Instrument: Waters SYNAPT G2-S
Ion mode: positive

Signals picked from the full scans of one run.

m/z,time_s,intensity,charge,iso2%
158.117,171,1.3e5,1,1
180.099,171,3.0e3,-,-
196.073,171,1.8e3,1,-
758.217,172,1.2e3,1,19
751.229,173,7.0e2,-,-
431.095,174,1.0e3,-,-
255.064,174,8.7e2,-,-
111.091,174,4.9e2,-,-
110.060,175,1.8e3,-,-
760.216,178,6.7e2,1,-
256.963,180,6.4e2,-,-
132.101,181,1.3e3,-,-
758.222,181,7.1e2,-,-
144.101,182,3.1e5,1,-
166.083,182,1.1e4,1,-
182.057,182,7.5e3,1,9
282.118,182,1.2e3,-,-
150.077,182,9.7e2,-,-
167.085,184,5.0e2,-,-
156.041,185,2.1e3,-,-
126.091,185,5.5e2,-,-
118.086,186,1.7e4,1,-
140.068,186,1.2e3,-,-
686.196,187,4.9e2,-,-
132.101,189,4.7e2,-,-
179.004,191,6.2e2,-,-
137.071,192,2.3e4,-,-
297.143,192,5.8e2,-,-
111.091,192,4.7e2,-,-
140.070,194,7.0e3,-,-
182.190,194,1.3e3,-,-
132.102,199,1.1e3,-,-
138.055,203,4.7e4,1,-
176.010,203,1.2e3,-,-
832.240,203,5.5e2,-,-
710.200,205,6.1e2,-,-
140.001,210,8.0e2,-,-
833.239,212,6.7e2,1,-
229.154,213,1.9e3,-,-
751.228,213,6.2e2,-,-
124.024,214,1.2e3,-,-
160.096,214,6.4e2,-,-
759.227,214,4.9e2,-,-
109.075,214,4.9e2,-,-
731.128,217,6.9e2,1,-
454.830,217,4.9e2,-,-
136.940,218,3.1e4,-,-
234.916,218,2.3e4,-,-
332.892,218,1.8e4,-,-
176.875,218,1.6e4,-,-
528.845,218,9.8e3,-,-
236.914,218,4.8e3,-,-
334.891,218,4.4e3,-,-
392.904,218,3.3e3,1,26
178.873,218,3.2e3,-,-
138.938,218,3.2e3,-,-
198.052,218,2.6e3,-,-
316.918,218,2.1e3,-,-
218.942,218,1.7e3,-,-
294.928,218,1.5e3,-,-
610.846,218,1.4e3,-,-
568.781,218,1.4e3,-,-
278.950,218,1.4e3,-,-
470.803,218,1.2e3,-,-
414.895,218,9.4e2,-,-
429.238,218,5.1e2,-,-
804.670,218,4.8e2,-,-
376.929,219,8.1e2,-,-
375.095,220,7.6e2,-,-
375.212,220,7.3e2,-,-
731.135,220,6.9e2,1,-
122.070,221,1.8e3,-,-
144.047,221,1.2e3,-,-
160.901,221,6.1e2,-,-
265.110,221,5.9e2,-,-
144.102,223,4.7e2,-,-
710.204,224,4.7e2,-,-
204.122,225,2.9e3,-,-
208.169,225,5.7e2,-,-
139.049,226,6.9e2,-,-
126.022,228,9.1e3,-,-
163.969,228,1.0e3,-,-
108.011,229,1.2e3,-,-
182.189,230,1.0e3,1,-
340.101,230,8.1e2,-,-
832.236,233,6.5e2,-,-
758.217,234,1.0e3,-,-
130.085,234,6.6e2,-,-
256.964,234,5.3e2,-,-
140.001,235,7.4e2,-,-
124.086,236,9.4e2,-,-
212.104,236,6.7e2,-,-
174.123,239,1.3e4,1,-
297.143,241,7.9e2,1,-
759.218,241,7.0e2,1,-
760.214,241,6.6e2,-,-
124.024,242,1.3e3,-,-
230.124,242,6.7e2,-,-
248.148,244,7.9e2,-,-
751.230,244,5.6e2,-,-
285.335,245,4.6e2,-,-
413.264,247,5.6e2,-,-
186.995,248,1.8e4,1,-
104.992,248,1.3e4,1,-
268.997,248,1.2e4,-,-
128.953,248,5.9e3,-,-
344.983,248,4.1e3,-,-
433.002,248,3.7e3,-,-
292.958,248,3.4e3,-,-
262.980,248,2.4e3,-,-
202.968,248,9.7e2,-,-
284.971,248,9.7e2,-,-
247.003,248,8.8e2,-,-
508.988,248,8.3e2,-,-
329.004,248,8.2e2,-,-
144.927,248,7.1e2,-,-
426.988,248,5.0e2,-,-
120.966,248,4.8e2,-,-
127.038,251,7.1e2,-,-
311.159,257,1.6e3,-,-
123.055,258,1.3e3,-,-
141.065,258,6.5e2,-,-
685.200,260,8.2e2,-,-
194.117,261,6.2e2,-,-
362.367,261,5.3e2,-,-
240.122,261,4.8e2,-,-
833.244,262,4.8e2,-,-
212.238,263,5.2e2,-,-
832.236,265,8.2e2,-,-
751.228,265,7.5e2,1,-
245.159,265,7.2e2,-,-
124.086,266,8.6e2,-,-
198.087,267,7.1e2,-,-
760.215,268,8.7e2,1,-
834.232,268,4.8e2,-,-
143.081,270,4.1e4,1,-
759.218,270,8.8e2,-,-
101.071,270,8.0e2,-,-
684.202,270,5.1e2,-,-
686.194,270,4.7e2,-,-
165.063,270,4.7e2,-,-
710.202,271,5.5e2,1,-
170.128,272,4.6e2,-,-
338.085,273,2.6e3,-,-
160.108,273,1.1e3,-,-
162.054,273,9.9e2,-,-
515.535,273,4.7e2,-,-
758.216,275,1.3e3,-,-
156.065,275,5.0e2,-,-
834.236,275,5.0e2,-,-
271.138,278,1.6e3,1,-
207.110,278,6.1e2,-,-
686.199,282,4.9e2,-,-
208.169,290,6.2e2,-,-
132.076,294,9.5e3,1,-
170.032,295,9.4e2,-,-
832.246,295,4.6e2,1,-
162.112,296,6.5e4,1,1
103.038,296,4.1e3,-,-
102.091,296,8.9e2,-,-
758.222,303,9.4e2,-,-
684.202,305,8.9e2,-,-
686.196,305,5.7e2,-,-
832.238,306,8.3e2,-,-
144.101,308,4.8e2,-,-
751.227,309,8.0e2,1,-
146.092,311,8.4e3,1,-
458.470,312,9.9e2,-,-
710.203,312,5.5e2,-,-
297.143,313,4.8e4,1,2
192.101,313,1.1e3,-,-
833.236,313,5.7e2,-,-
194.116,313,5.4e2,-,-
255.133,313,4.6e2,-,-
170.130,315,4.7e2,-,-
365.103,316,4.5e3,-,-
381.078,316,2.6e3,1,6
126.054,316,5.3e2,-,-
759.221,317,7.6e2,-,-
459.472,317,4.7e2,-,-
375.096,317,4.7e2,-,-
127.038,317,4.6e2,-,-
156.065,320,6.0e2,-,-
229.154,321,3.8e3,1,-
226.106,322,1.2e3,-,-
833.230,326,5.2e2,1,-
217.129,328,2.5e3,-,-
160.108,328,5.3e2,-,-
231.169,329,9.4e2,-,-
124.024,330,5.8e2,-,-
686.202,331,5.2e2,-,-
146.117,337,1.6e3,-,-
685.201,339,5.4e2,-,-
834.236,341,5.1e2,-,-
160.133,347,3.8e3,1,-
217.153,348,1.3e3,-,-
258.109,352,6.2e2,-,-
758.217,354,1.1e3,-,-
365.104,355,6.6e2,-,-
834.227,360,4.7e2,-,-
758.221,362,9.2e2,-,-
381.077,366,1.2e3,-,-
365.103,367,1.4e3,1,-
266.158,367,9.2e2,-,-
342.153,367,7.0e2,-,-
267.133,370,1.0e5,1,1
685.199,374,6.4e2,-,-
212.236,377,6.5e2,1,-
182.080,379,1.4e3,-,-
833.236,384,6.4e2,-,-
686.197,384,6.0e2,1,-
196.096,384,5.5e2,-,-
362.367,396,4.7e2,-,-
375.097,397,8.8e2,-,-
834.240,403,5.1e2,-,-
759.217,412,9.9e2,-,-
208.169,415,6.7e2,-,-
276.142,419,9.4e2,-,-
285.333,422,7.1e2,-,-
375.096,423,7.4e2,-,-
751.229,425,5.3e2,-,-
306.305,426,5.0e2,-,-
124.024,430,6.3e2,-,-
486.500,431,6.6e2,-,-
138.054,433,4.8e2,-,-
833.237,435,6.8e2,-,-
684.198,438,9.1e2,-,-
833.244,442,5.2e2,-,-
486.503,442,4.9e2,-,-
685.204,442,4.9e2,-,-
375.100,454,5.2e2,-,-
751.232,457,5.1e2,-,-
832.249,457,4.6e2,-,-
212.237,458,5.3e2,-,-
124.024,458,5.2e2,-,-
375.096,465,6.1e2,-,-
111.091,468,4.6e2,-,-
203.150,474,3.0e3,1,-
306.308,474,5.3e2,-,-
299.149,477,7.1e2,-,-
283.127,477,6.0e2,-,-
297.143,481,3.3e4,-,-
203.150,483,1.0e3,-,-
375.098,483,5.0e2,-,-
834.234,484,4.9e2,1,-
298.147,492,4.6e3,-,-
225.123,492,1.7e3,1,-
130.085,492,8.0e2,-,-
130.087,493,5.7e2,-,-
182.987,497,1.5e3,-,-
420.895,498,5.0e2,-,-
416.858,499,4.4e3,1,5
318.918,499,6.4e2,-,-
556.792,499,5.0e2,-,-
280.963,502,4.4e3,-,-
438.840,502,1.0e3,-,-
336.893,502,9.8e2,-,-
316.905,502,7.5e2,-,-
332.883,502,5.6e2,-,-
256.927,502,4.7e2,-,-
454.814,503,9.8e2,-,-
302.945,503,9.2e2,-,-
158.950,503,7.5e2,-,-
759.219,504,8.2e2,-,-
486.502,506,5.4e2,-,-
832.239,508,6.8e2,-,-
316.908,508,5.6e2,-,-
686.197,508,5.0e2,-,-
454.810,515,5.7e2,-,-
834.235,516,4.7e2,-,-
299.153,524,4.5e2,-,-
760.216,525,7.3e2,-,-
760.224,529,5.1e2,-,-
156.065,551,8.0e2,-,-
126.055,556,7.7e2,-,-
254.102,557,9.0e2,-,-
689.206,557,6.3e2,-,-
684.251,558,6.6e2,-,-
505.174,558,5.1e2,-,-
685.201,558,5.0e2,-,-
705.181,558,4.8e2,-,-
309.164,562,6.2e2,1,-
313.137,563,6.1e2,-,-
684.199,568,7.9e2,-,-
138.054,572,5.6e2,-,-
760.224,580,5.3e2,-,-
685.200,582,4.8e2,-,-
306.306,585,6.6e2,-,-
759.218,599,6.6e2,1,-
305.302,606,4.3e3,-,-
186.021,610,5.1e2,-,-
255.132,611,4.6e2,-,-
297.143,619,5.2e4,-,-
283.127,620,8.4e2,1,-
832.234,620,5.6e2,-,-
304.299,622,2.0e4,-,-
226.106,623,3.3e3,1,3
313.138,625,5.9e2,1,-
760.215,625,4.6e2,-,-
298.146,627,7.5e3,1,-
212.237,627,5.2e2,-,-
125.027,634,4.6e2,-,-
759.217,638,6.5e2,-,-
279.092,644,8.9e2,-,-
684.191,650,4.6e2,-,-
759.220,654,5.2e2,-,-
514.532,658,4.6e2,-,-
142.034,659,9.3e2,1,-
138.964,659,5.3e2,-,-
124.086,665,4.7e2,-,-
163.977,666,4.9e2,-,-
234.907,667,4.8e2,-,-
225.008,668,4.7e2,-,-
316.906,669,9.4e2,-,-
172.357,669,5.4e2,-,-
107.666,670,5.0e2,-,-
108.025,671,1.6e3,-,-
107.778,671,5.3e2,-,-
107.905,672,1.0e3,-,-
108.082,672,8.7e2,-,-
107.865,672,7.5e2,-,-
180.986,672,6.5e2,-,-
172.144,672,4.9e2,-,-
107.996,673,2.4e3,-,-
172.263,673,1.9e3,-,-
108.047,673,1.8e3,-,-
108.018,673,1.7e3,-,-
107.872,673,1.5e3,-,-
172.333,673,1.1e3,-,-
172.427,673,1.0e3,-,-
837.770,673,8.7e2,-,-
107.860,673,8.4e2,-,-
110.506,673,7.2e2,-,-
110.522,673,6.4e2,-,-
110.481,673,5.7e2,-,-
110.563,673,5.3e2,-,-
108.055,674,1.9e3,-,-
172.250,674,1.8e3,-,-
172.413,674,1.6e3,-,-
172.381,674,1.5e3,-,-
107.963,674,1.5e3,-,-
172.320,674,1.2e3,-,-
172.422,674,1.1e3,-,-
107.991,674,1.1e3,-,-
172.281,674,1.0e3,-,-
172.517,674,9.6e2,-,-
172.485,674,9.3e2,-,-
172.170,674,9.3e2,-,-
110.473,674,7.1e2,-,-
107.841,674,6.6e2,-,-
107.738,674,6.2e2,-,-
108.000,675,2.4e3,-,-
108.036,675,1.8e3,-,-
107.919,675,1.6e3,-,-
107.930,675,1.6e3,-,-
172.405,675,1.5e3,-,-
108.009,675,1.4e3,-,-
107.949,675,1.4e3,-,-
172.348,675,1.3e3,-,-
108.102,675,1.2e3,-,-
172.314,675,1.2e3,-,-
172.275,675,1.2e3,-,-
172.433,675,1.1e3,-,-
172.163,675,1.1e3,-,-
172.368,675,1.1e3,-,-
172.466,675,1.1e3,-,-
172.234,675,9.6e2,-,-
172.308,675,8.9e2,-,-
172.342,675,8.7e2,-,-
108.109,675,7.7e2,-,-
107.851,675,6.6e2,-,-
108.912,675,5.9e2,-,-
172.526,675,5.8e2,-,-
108.032,676,2.7e3,-,-
108.086,676,1.9e3,-,-
107.974,676,1.8e3,-,-
172.297,676,1.6e3,-,-
108.006,676,1.6e3,-,-
108.050,676,1.5e3,-,-
107.987,676,1.5e3,-,-
172.391,676,1.4e3,-,-
172.474,676,1.4e3,-,-
107.945,676,1.4e3,-,-
172.254,676,1.4e3,-,-
107.893,676,1.4e3,-,-
108.077,676,1.2e3,-,-
172.241,676,1.2e3,-,-
172.360,676,1.2e3,-,-
172.210,676,1.1e3,3,-
172.201,676,1.1e3,-,-
107.936,676,1.0e3,-,-
108.147,676,9.8e2,-,-
107.881,676,9.8e2,-,-
108.122,676,9.2e2,-,-
108.139,676,9.0e2,-,-
108.061,676,8.7e2,-,-
107.901,676,8.2e2,-,-
172.446,676,8.0e2,-,-
172.554,676,7.6e2,-,-
110.489,676,6.6e2,-,-
